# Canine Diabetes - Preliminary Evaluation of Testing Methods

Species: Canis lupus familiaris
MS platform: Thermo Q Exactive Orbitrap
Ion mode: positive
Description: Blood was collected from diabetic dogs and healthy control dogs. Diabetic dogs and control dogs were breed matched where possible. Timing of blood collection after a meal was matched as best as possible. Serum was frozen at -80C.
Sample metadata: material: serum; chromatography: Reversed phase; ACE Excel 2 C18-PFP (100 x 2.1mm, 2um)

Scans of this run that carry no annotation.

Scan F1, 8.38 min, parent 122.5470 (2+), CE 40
56.9651 94
58.5047 10
67.5100 42
70.0126 8
76.5152 44
79.0179 88
79.5198 4
85.5206 6
88.0231 100
88.5249 4
90.5259 4
97.0285 8
99.5309 4

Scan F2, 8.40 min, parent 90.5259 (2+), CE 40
56.9651 100
58.5049 4
67.5100 39
73.5598 3
76.5150 47
85.5206 12
86.8748 3
88.0232 6
103.7514 3
107.7076 3
108.2768 3
126.9415 3
134.7087 3
164.1481 3

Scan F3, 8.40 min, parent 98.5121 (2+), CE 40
56.9651 100
57.0449 14
62.4856 5
67.5100 23
68.2828 6
71.0492 10
72.0445 11
72.9370 22
76.5151 44
77.7207 6
79.0180 7
85.5206 27
87.0041 99
96.0094 23
113.9636 64
131.9739 41

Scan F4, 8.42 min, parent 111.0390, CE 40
56.9652 35
60.0446 3
72.9372 5
77.0127 5
77.9986 4
79.0177 3
86.0180 4
87.0041 100
88.0038 18
88.0232 17
89.0015 3
96.0096 28
97.0098 17
108.9584 4

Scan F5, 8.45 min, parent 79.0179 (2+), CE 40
50.9169 5
56.9652 100
60.0446 12
67.5100 31
76.5153 50
90.4026 6

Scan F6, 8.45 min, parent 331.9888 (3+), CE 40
86.0894 58
121.6820 58
140.1438 100
155.0707 71
160.0276 66
202.2181 52
204.1522 54
421.6608 63
437.9313 56
457.2355 53
548.5980 59
689.5889 61

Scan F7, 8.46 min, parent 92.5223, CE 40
60.9580 100
66.2154 11
69.5062 17
78.5115 17
80.3074 12

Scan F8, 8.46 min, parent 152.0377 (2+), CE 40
56.9650 19
59.8779 17
75.8726 17
76.5151 19
78.4861 19
85.5207 22
88.0043 39
97.0096 100
98.0076 19
99.5121 34
100.0244 28
105.0035 21
108.5175 26
113.0778 20
115.9642 31
118.2150 18
123.0139 19
125.9803 16
128.0198 28
148.9337 17
160.0285 26
172.9521 20
224.2455 20
284.1534 19

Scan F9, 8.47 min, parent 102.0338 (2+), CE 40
56.9651 100
58.5049 9
60.0447 9
67.5101 42
76.5151 40
79.0178 26
85.5205 10
88.0232 40
97.0286 3

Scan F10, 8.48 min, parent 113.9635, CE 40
62.0241 3
71.0292 100
72.9372 2
80.0345 58
90.9477 5
91.0011 7
91.0576 4
100.0244 2

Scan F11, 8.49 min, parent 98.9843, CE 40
56.9651 46
79.0180 22
87.0040 24
88.0231 8
96.0090 10
98.9841 100

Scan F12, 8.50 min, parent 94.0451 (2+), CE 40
50.5162 2
59.5213 20
60.0219 2
62.0240 3
68.5265 14
71.0291 100
71.5297 14
72.0279 6
77.0084 2
77.5317 3
80.0344 49
80.5351 7
81.0333 4
82.5371 9
89.0397 2
91.5424 2
100.0243 4
118.0352 3

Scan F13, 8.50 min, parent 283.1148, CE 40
97.9346 76
119.1335 84
155.1824 100
283.1171 92

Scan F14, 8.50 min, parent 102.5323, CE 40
56.9651 100
60.0447 3
61.0399 5
79.0179 21
88.0231 33
97.0286 2

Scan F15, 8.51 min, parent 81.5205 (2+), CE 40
50.1853 7
56.9651 100
58.5051 8
67.5101 58
74.5309 8
76.5151 35
78.4903 7
86.5673 7
102.5954 7
116.7841 8
127.5145 9
146.4685 8

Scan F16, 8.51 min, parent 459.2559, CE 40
56.0276 2
66.0658 2
235.9506 2
307.0769 3
397.7572 3
459.2583 100

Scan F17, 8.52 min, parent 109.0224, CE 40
72.9373 6
77.9986 6
86.0065 9
87.0040 100
90.9478 4
95.0117 3
96.0094 26

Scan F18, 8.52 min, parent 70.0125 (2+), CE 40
56.9651 89
62.0163 59
62.8507 51
76.5154 100

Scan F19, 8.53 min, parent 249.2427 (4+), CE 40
79.0686 12
84.9600 14
108.0525 14
123.8760 13
140.1433 100
144.2321 14
203.9381 15
648.4325 15

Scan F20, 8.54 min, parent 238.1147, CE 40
75.3382 85
85.8062 100
99.4354 91
149.5061 91
213.6306 81
225.6052 87

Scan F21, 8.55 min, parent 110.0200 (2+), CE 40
56.9650 3
67.5100 2
72.9373 5
76.5150 3
77.9987 4
85.5207 3
86.0065 2
86.5058 2
87.0040 100
87.5058 6
88.0040 3
88.0231 3
90.9475 3
96.0095 29
97.0096 3
98.5122 5
113.9634 30
131.9740 19

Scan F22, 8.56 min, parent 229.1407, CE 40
84.1167 27
135.1425 25
153.0370 26
188.1587 25
206.0771 37
229.1402 100

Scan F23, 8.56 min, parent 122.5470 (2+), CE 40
56.9650 88
58.5047 9
67.5100 41
70.0126 8
76.5152 42
79.0179 83
79.5197 3
85.5206 4
88.0231 100
88.5250 5
90.5258 4
97.0285 8
99.5309 4

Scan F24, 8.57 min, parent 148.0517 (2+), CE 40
56.9651 39
59.0494 10
64.9275 11
66.4229 7
97.0075 16
107.9503 9
120.0444 9
123.9644 36
124.0152 62
125.9609 11
142.0252 16
161.0117 100
179.0229 48
184.0282 16

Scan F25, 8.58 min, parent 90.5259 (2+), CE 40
56.9651 100
58.5051 4
67.5101 39
73.6534 4
76.5151 51
79.0177 7
85.5204 9
88.0235 4
95.3364 4
100.0793 4
133.3353 4

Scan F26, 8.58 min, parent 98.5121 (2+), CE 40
55.1009 7
56.9651 97
57.0451 18
61.8574 6
64.8027 8
64.8496 7
65.5556 7
67.5102 7
72.0445 10
74.4200 7
76.5151 49
85.5207 9
86.0065 8
87.0041 100
90.9480 11
96.0095 34
107.2385 8
113.9633 63
127.3337 7
131.9740 58
162.4109 7

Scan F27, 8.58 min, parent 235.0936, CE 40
53.6621 83
62.7912 88
85.9275 86
102.8266 100
192.2545 94

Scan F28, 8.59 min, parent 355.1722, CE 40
51.5720 39
59.0495 100
64.0534 40
70.2907 47
89.0596 53
293.5607 48

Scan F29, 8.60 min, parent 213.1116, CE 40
84.9598 32
88.9522 19
90.9033 100
102.9700 19
109.0649 26
148.9595 16
149.9405 90
176.9440 20

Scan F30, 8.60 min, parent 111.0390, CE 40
56.9652 29
72.9372 4
77.0127 5
77.9987 4
79.0179 5
86.0179 4
87.0041 100
88.0040 5
88.0232 10
90.9476 4
96.0094 20
97.0095 13
97.0283 4
106.9363 3
